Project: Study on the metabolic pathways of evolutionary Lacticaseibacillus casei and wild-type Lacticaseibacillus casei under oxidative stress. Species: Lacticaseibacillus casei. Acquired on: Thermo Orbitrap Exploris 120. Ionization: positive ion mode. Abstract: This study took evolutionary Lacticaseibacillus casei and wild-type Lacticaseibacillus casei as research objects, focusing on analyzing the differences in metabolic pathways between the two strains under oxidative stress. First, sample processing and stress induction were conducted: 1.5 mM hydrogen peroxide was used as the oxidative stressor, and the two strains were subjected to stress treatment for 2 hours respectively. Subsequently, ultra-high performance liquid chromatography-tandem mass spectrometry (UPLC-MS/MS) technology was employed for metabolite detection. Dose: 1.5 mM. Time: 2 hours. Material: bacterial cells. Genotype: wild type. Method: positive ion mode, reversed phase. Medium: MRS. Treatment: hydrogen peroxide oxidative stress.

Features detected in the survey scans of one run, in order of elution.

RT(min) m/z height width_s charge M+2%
3.12 324.1456 2.9e6 2 - -
3.12 421.2070 2.8e6 2 2 -
3.12 682.8084 2.6e6 2 2 -
3.12 739.3731 2.5e6 3 2 -
3.12 551.2938 2.4e6 2 - -
3.12 470.2624 2.3e6 4 - -
3.12 559.2706 2.1e6 5 1 -
3.12 334.1977 2.1e6 4 - -
3.12 278.6584 7.1e6 2 2 -
3.12 391.2081 5.3e6 11 - -
3.12 313.6611 5.3e6 3 2 -
3.12 503.2469 5.3e6 2 1 -
3.12 346.2228 4.1e6 2 - -
3.12 828.3727 3.5e6 4 1 -
3.13 444.2227 8.9e6 2 2 -
3.13 613.3319 5.3e6 2 1 -
3.13 642.3105 4.2e6 2 1 -
3.13 711.2613 2.7e6 2 - -
3.13 332.2183 2.2e6 2 - -
3.13 384.7726 8.6e6 2 1 -
3.13 744.3539 8.6e6 2 1 20
3.13 584.2683 7.1e6 3 1 -
3.13 795.7086 6.5e6 2 3 -
3.13 270.1927 5.1e6 2 - -
3.13 302.2076 4.5e6 2 - -
3.13 203.1393 4.3e6 2 - -
3.13 261.1447 3.9e6 2 - -
3.13 674.3169 3.5e6 2 3 -
3.13 669.3584 3.1e6 3 - -
3.13 834.3957 2.8e6 3 3 -
3.13 447.2277 2.5e6 3 - -
3.13 867.9007 2.2e6 3 2 -
3.13 441.3330 2.1e6 1 - -
3.14 180.1364 1.2e7 4 - -
3.14 657.3282 6.4e6 3 2 -
3.14 194.1395 4.9e6 4 2 -
3.14 439.2250 4.3e6 3 2 -
3.14 703.6562 2.9e6 2 3 -
3.14 396.1770 2.7e6 2 - -
3.14 927.7826 5.5e6 2 3 -
3.14 260.1971 3.4e6 2 - -
3.14 302.1711 2.8e6 3 - -
3.14 523.2627 2.8e6 2 2 -
3.14 184.6184 2.4e6 4 - -
3.14 419.2101 2.4e6 3 - -
3.14 777.8671 2.3e6 3 2 -
3.14 405.1979 2.2e6 2 - -
3.14 465.7360 2.2e6 2 2 -
3.14 376.1873 9.8e6 3 1 -
3.14 332.1820 9.6e6 4 - -
3.14 304.1870 8.8e6 2 1 -
3.14 215.6550 7.6e6 3 2 -
3.14 512.2835 4.7e6 2 2 -
3.14 710.8627 4.2e6 3 2 -
3.14 295.1655 3.4e6 2 - -
3.14 506.2977 3.3e6 3 - -
3.14 240.6542 2.7e6 3 - -
3.14 362.1926 2.4e6 5 - -
3.14 374.2287 2.3e6 2 - -
3.15 244.6576 4.6e6 2 - -
3.15 684.2738 3.3e6 2 - -
3.15 344.2283 3.1e6 3 - -
3.15 170.0601 3.1e6 2 - -
3.15 562.2756 2.4e6 2 - -
3.15 567.2895 2.3e6 2 - -
3.15 729.3430 2.0e6 6 - -
3.15 322.1765 1.2e7 2 1 -
3.15 433.2088 1.0e7 2 1 -
3.15 290.1713 6.3e6 2 - -
3.15 251.6655 4.7e6 3 - -
3.15 409.1875 4.5e6 1 - -
3.15 144.0808 3.5e6 2 - -
3.15 485.2497 3.1e6 3 - -
3.15 336.1558 3.0e6 4 - -
3.15 189.0687 2.7e6 2 - -
3.15 746.8567 2.5e6 3 2 -
3.15 658.8116 2.1e6 2 2 -
3.15 512.2413 2.0e6 3 3 -
3.16 546.7703 8.7e6 3 1 -
3.16 677.3264 7.8e6 2 2 -
3.16 945.4388 7.8e6 2 2 -
3.16 206.0947 6.6e6 2 - -
3.16 463.7128 3.8e6 3 - -
3.16 171.1130 3.3e6 2 - -
3.16 316.1971 3.3e6 4 - -
3.16 130.0657 3.2e6 2 - -
3.16 375.2236 2.9e6 2 - -
3.16 159.0917 2.8e6 1 - -
3.16 634.3016 2.7e6 2 2 -
3.16 648.8152 2.7e6 2 2 -
3.16 143.0736 2.3e6 1 - -
3.16 380.1823 2.2e6 2 - -
3.16 521.2778 2.0e6 1 2 -
3.16 755.3578 1.5e7 3 1 14
3.16 343.1980 9.9e6 3 1 -
3.16 616.2946 5.1e6 2 1 -
3.16 237.1235 4.3e6 1 - -
3.16 532.2570 4.1e6 3 2 -
3.16 461.2610 3.6e6 2 - -
3.16 776.7009 3.0e6 2 3 -
3.16 366.2006 2.6e6 2 - -
3.16 267.1341 2.4e6 2 - -
3.16 773.3687 1.9e6 2 - -
3.17 428.2506 1.2e7 2 1 -
3.17 540.7939 9.5e6 2 2 -
3.17 764.3643 5.6e6 3 1 34
3.17 253.1184 5.0e6 2 - -
3.17 208.6469 4.7e6 3 - -
3.17 591.2752 4.0e6 2 - -
3.17 674.8011 3.8e6 1 2 -
3.17 942.9134 3.8e6 1 2 -
3.17 472.2770 3.8e6 2 - -
3.17 607.2976 3.4e6 3 2 -
3.17 967.4877 2.9e6 2 - -
3.17 202.0319 2.8e6 2 - -
3.17 428.1585 2.5e6 1 - -
3.17 451.2407 2.4e6 2 - -
3.17 754.3698 2.2e6 7 - -
3.17 569.2899 2.1e6 3 3 -
3.17 682.3500 2.1e6 3 - -
3.17 463.2206 2.1e6 2 - -
3.17 594.2444 1.1e7 2 1 -
3.17 411.2356 6.8e6 2 - -
3.17 484.2462 6.5e6 2 2 -
3.17 201.0451 5.5e6 2 - -
3.17 547.2723 4.9e6 4 - -
3.17 498.2433 4.0e6 3 2 -
3.17 514.2818 3.8e6 3 2 -
3.17 794.3797 3.7e6 2 2 -
3.17 242.1501 3.4e6 2 - -
3.17 213.1234 3.4e6 3 - -
3.17 671.3332 3.1e6 3 2 -
3.17 480.1995 2.7e6 2 - -
3.17 857.4018 2.3e6 4 - -
3.17 781.3562 2.0e6 2 2 -
3.17 203.0422 1.9e6 1 - -
3.18 384.7724 1.5e7 2 2 -
3.18 265.1961 7.6e6 3 - -
3.18 390.1875 5.4e6 2 - -
3.18 338.1349 3.4e6 2 - -
3.18 578.2912 3.4e6 2 2 -
3.18 939.9269 2.9e6 1 2 -
3.18 662.8202 2.9e6 2 2 -
3.18 846.7465 2.8e6 2 3 -
3.18 408.1786 2.7e6 1 - -
3.18 730.3472 2.5e6 3 - -
3.18 388.2190 2.1e6 3 - -
3.18 293.1913 2.0e6 2 - -
3.18 599.2993 4.8e6 2 2 -
3.18 318.2025 3.5e6 2 - -
3.18 459.2447 3.3e6 2 - -
3.18 782.3739 3.0e6 2 2 -
3.18 737.3398 2.8e6 3 2 -
3.18 591.7758 2.6e6 3 - -
3.18 229.6578 2.3e6 2 - -
3.18 385.2450 2.2e6 2 - -
3.18 571.2729 2.2e6 3 - -
3.18 768.5384 2.0e6 1 - -
3.19 592.2726 7.4e6 2 1 -
3.19 790.3766 5.5e6 2 3 -
3.19 501.2680 5.5e6 5 1 -
3.19 504.2304 4.5e6 2 1 -
3.19 471.2565 4.4e6 3 - -
3.19 814.8821 4.3e6 3 2 -
3.19 786.3630 4.0e6 3 1 -
3.19 346.2340 3.7e6 2 - -
3.19 405.2117 3.6e6 2 - -
3.19 442.2158 2.3e6 5 - -
3.19 426.2165 2.0e6 2 - -
3.19 346.1976 8.6e6 2 - -
3.19 691.3295 7.4e6 3 2 -
3.19 486.2563 7.0e6 2 1 -
3.19 280.1294 5.2e6 2 - -
3.19 429.2347 5.1e6 2 - -
3.19 558.2762 4.2e6 3 1 -
3.19 258.6609 3.6e6 3 - -
3.19 624.3369 3.1e6 2 1 -
3.19 447.2771 2.9e6 2 - -
3.19 713.3464 2.6e6 3 - -
3.19 667.3116 2.4e6 3 2 -
3.19 265.6978 2.3e6 2 - -
3.19 831.3842 2.3e6 2 1 -
3.19 417.7092 2.3e6 3 - -
3.19 240.6543 1.9e6 1 - -
3.20 242.1751 1.4e7 2 3 -
3.20 357.1771 5.9e6 2 - -
3.20 368.1454 5.6e6 2 - -
3.20 262.1188 5.4e6 2 - -
3.20 490.7381 5.0e6 2 2 -
3.20 362.7593 4.4e6 2 2 -
3.20 201.1235 4.0e6 1 - -
3.20 673.3158 3.9e6 3 - -
3.20 674.3511 3.6e6 3 2 -
3.20 541.5975 2.2e6 4 3 -
3.20 673.8578 2.2e6 1 - -
3.20 331.1976 2.1e6 1 - -
3.20 557.2929 2.1e6 3 - -
3.20 453.2035 2.1e6 2 - -
3.20 451.2191 1.0e7 2 1 -
3.20 264.1448 7.0e6 2 2 -
3.20 298.5202 5.7e6 2 3 -
3.20 497.2724 5.2e6 3 1 -
3.20 293.1134 5.2e6 2 - -
3.20 625.7993 3.8e6 3 2 -
3.20 310.1400 2.8e6 2 - -
3.20 840.4037 2.0e6 3 2 -
3.21 690.3261 1.2e7 2 2 -
3.21 263.6843 1.2e7 2 2 -
3.21 378.2027 9.6e6 3 1 -
3.21 261.1446 8.7e6 2 - -
3.21 263.9351 8.3e6 2 - -
3.21 882.4695 8.1e6 2 1 -
3.21 351.2435 6.8e6 4 3 -
3.21 589.2863 4.7e6 3 2 -
3.21 384.8714 3.4e6 3 3 -
3.21 634.2834 3.1e6 2 1 -
3.21 295.1290 2.5e6 2 - -
3.21 212.1337 2.3e6 3 - -
3.21 229.1260 2.1e6 2 - -
3.21 371.1932 2.1e6 2 - -
3.21 531.2777 2.0e6 3 - -
3.21 800.3880 1.2e7 2 3 -
3.21 685.3522 9.9e6 3 1 -
3.21 424.2014 5.0e6 2 2 -
3.21 661.8148 4.9e6 2 2 -
3.21 478.2700 3.6e6 2 2 -
3.21 289.1439 3.0e6 2 - -
3.21 324.1557 3.0e6 3 - -
3.21 343.1794 2.7e6 2 - -
3.21 630.3080 2.6e6 2 - -
3.21 197.1285 2.6e6 3 - -
3.21 243.6859 2.5e6 2 - -
3.21 389.2399 2.3e6 3 - -
3.21 526.3615 2.3e6 2 - -
3.21 323.1704 2.3e6 3 - -
3.21 341.6924 2.1e6 2 - -
3.21 282.1344 1.9e6 5 - -
3.21 532.7731 7.9e6 2 2 -
3.21 472.2408 5.8e6 2 1 -
3.21 657.2737 4.4e6 2 1 -
3.21 518.2607 4.4e6 2 2 -
3.21 440.2507 3.7e6 2 - -
3.21 606.2619 3.3e6 2 1 -
3.21 573.2842 2.6e6 3 2 -
3.21 523.7535 2.2e6 3 2 -
3.21 618.2977 2.1e6 2 - -
3.21 462.7616 2.1e6 2 - -
3.21 515.2848 2.0e6 2 - -
3.21 629.3277 2.0e6 4 - -
3.22 271.5260 6.0e6 2 3 -
3.22 440.2143 5.7e6 2 1 -
3.22 252.6777 5.7e6 2 2 -
3.22 720.8345 5.0e6 2 2 -
3.22 662.8414 4.8e6 2 2 -
3.22 252.9286 4.1e6 2 - -
3.22 631.7920 3.9e6 3 2 -
3.22 336.5681 3.6e6 2 3 -
3.22 823.0807 2.8e6 2 3 -
3.22 453.5626 2.6e6 3 - -
3.22 887.9167 2.3e6 2 2 -
3.22 679.8442 2.1e6 4 2 -
3.22 771.0314 2.0e6 2 3 -
3.22 914.4545 2.0e6 3 3 -
3.22 529.2623 2.0e6 8 - -
3.22 590.3119 2.0e6 3 - -
3.22 610.3241 1.1e7 3 2 -
3.22 231.1704 1.0e7 2 1 -
3.22 328.1744 5.9e6 2 2 -
3.22 272.1788 5.3e6 2 2 -
3.22 399.2605 4.7e6 3 - -
3.22 276.1345 4.6e6 2 - -
3.22 374.2287 2.9e6 2 - -
3.22 567.2839 2.0e6 2 2 -
3.23 458.2614 1.2e7 2 1 -
3.23 281.1134 1.2e7 2 1 -
3.23 345.2137 6.1e6 2 - -
3.23 203.1391 4.4e6 2 - -
3.23 483.7358 4.0e6 3 - -
3.23 429.2709 3.8e6 3 - -
3.23 454.2664 3.0e6 2 - -
3.23 598.2887 2.8e6 3 2 -
3.23 476.2353 2.6e6 2 - -
3.23 583.2784 2.5e6 2 2 -
3.23 485.2721 2.4e6 3 - -
3.23 334.4789 2.1e6 5 2 -
3.23 496.7471 2.0e6 2 2 -
3.23 479.2506 2.0e6 2 - -
3.23 293.1913 8.7e6 2 2 -
3.23 552.2639 5.8e6 2 2 -
3.23 456.2455 4.0e6 5 - -
3.23 449.7594 2.7e6 3 2 -
3.23 302.2075 2.7e6 3 - -
3.23 340.1927 2.6e6 1 - -
3.23 233.1499 2.1e6 3 - -
3.24 390.6838 1.4e7 2 2 -
3.24 316.2234 3.1e6 2 - -
3.24 274.6909 2.5e6 4 - -
3.24 484.2291 2.1e6 3 - -
3.24 371.2293 1.3e7 2 1 -
3.24 443.7116 1.0e7 3 2 -
3.24 308.6870 9.1e6 4 2 -
3.24 235.1079 4.9e6 2 - -
3.24 635.3042 4.1e6 2 - -
3.24 337.1978 3.6e6 2 2 -
3.24 859.4058 3.6e6 3 2 -
3.24 555.3143 2.9e6 2 - -
3.24 886.4155 2.9e6 2 1 -
3.24 610.2398 2.1e6 1 - -
3.24 274.9417 2.1e6 2 - -
3.24 235.6706 2.0e6 3 - -
3.25 571.3093 9.8e6 2 1 -
3.25 561.7994 6.1e6 3 2 -
3.25 535.7676 4.0e6 2 2 -
3.25 424.6927 3.8e6 3 2 -
3.25 513.7886 3.1e6 2 2 -
3.25 681.3583 3.1e6 2 - -
3.25 286.1594 2.4e6 2 - -
3.25 849.3797 2.1e6 3 - -
3.25 171.1129 1.2e7 2 1 -
3.25 290.1893 5.1e6 2 3 -
3.25 591.3020 4.1e6 2 2 -
3.25 292.1392 3.7e6 4 - -
3.25 811.8935 3.5e6 2 2 -
3.25 315.2041 2.0e6 2 - -
3.25 554.2466 2.0e6 3 - -
3.26 286.1763 1.4e7 5 1 -
3.26 305.1573 6.0e6 2 1 -
3.26 543.2821 4.1e6 2 - -
3.26 316.1870 3.7e6 3 - -
3.26 322.1763 3.5e6 2 - -
3.26 470.2253 3.5e6 2 1 -
3.26 407.1927 2.7e6 2 - -
3.26 808.4173 2.6e6 2 2 -
3.26 346.2338 2.6e6 2 - -
3.26 636.3023 2.5e6 3 - -
3.26 592.7847 2.3e6 3 2 -
3.26 271.1775 2.2e6 2 - -
3.26 382.1613 2.2e6 3 - -
3.26 556.3105 2.1e6 3 - -
3.26 851.4080 2.1e6 2 1 -
3.26 403.2191 2.0e6 6 - -
3.26 316.2121 9.8e6 2 1 -
3.26 360.2234 5.5e6 3 - -
3.26 310.1499 4.8e6 3 - -
3.26 352.1505 4.5e6 3 - -
3.26 814.3953 2.9e6 3 1 -
3.26 364.7191 2.8e6 2 - -
3.26 409.1720 2.6e6 2 - -
3.26 525.3041 2.5e6 1 - -
3.26 333.1592 2.4e6 2 - -
3.26 237.6499 2.4e6 2 - -
3.26 672.8120 2.1e6 2 - -
3.26 659.2893 2.0e6 2 - -
3.27 846.8807 1.1e7 2 2 -
3.27 774.3628 7.7e6 2 1 -
3.27 468.7442 6.7e6 2 2 -
3.27 848.7506 4.5e6 3 3 -
3.27 294.1450 4.1e6 2 - -
3.27 295.1655 3.7e6 2 - -
3.27 665.3147 3.4e6 2 1 -
3.27 883.7602 2.8e6 2 3 -
3.27 322.6665 2.7e6 2 - -
3.27 936.4818 2.2e6 2 - -
3.27 769.7184 2.2e6 3 - -
3.27 330.1663 8.3e6 2 1 -
3.27 598.3201 8.1e6 2 1 -
3.27 642.3102 7.1e6 2 1 -
3.27 770.0494 5.5e6 3 3 -
3.27 387.2241 4.5e6 5 - -
3.27 756.8757 3.9e6 2 2 -
3.27 338.1351 3.6e6 3 - -
3.27 433.7409 3.3e6 2 2 -
3.27 775.7137 3.1e6 3 - -
3.27 197.1285 2.7e6 3 - -
3.27 388.2544 2.6e6 4 - -
3.27 321.6586 2.6e6 2 - -
3.27 373.2084 2.4e6 4 - -
3.27 373.2812 2.2e6 6 - -
3.27 417.1940 2.2e6 2 - -
3.27 776.0483 2.0e6 3 - -
3.27 712.3666 2.0e6 3 3 -
3.28 824.4117 1.1e7 3 3 -
3.28 261.1234 9.3e6 2 1 -
3.28 300.1919 8.7e6 4 1 -
3.28 500.2409 8.0e6 2 2 -
3.28 289.6464 7.6e6 2 2 -
3.28 669.0055 5.0e6 3 3 -
3.28 114.0914 4.7e6 2 - -
3.28 842.9015 4.6e6 2 2 -
3.28 721.6950 3.6e6 3 3 -
3.28 417.2346 3.0e6 6 - -
3.28 504.2428 2.8e6 2 - -
3.28 782.8671 2.7e6 3 2 -
3.28 515.2833 2.7e6 3 - -
3.28 568.3097 2.6e6 2 - -
3.28 415.2189 2.4e6 5 - -
3.28 412.7347 2.2e6 2 - -
3.28 778.7190 2.1e6 3 - -
3.28 368.6849 2.1e6 2 - -
3.28 385.7299 4.9e6 2 2 -
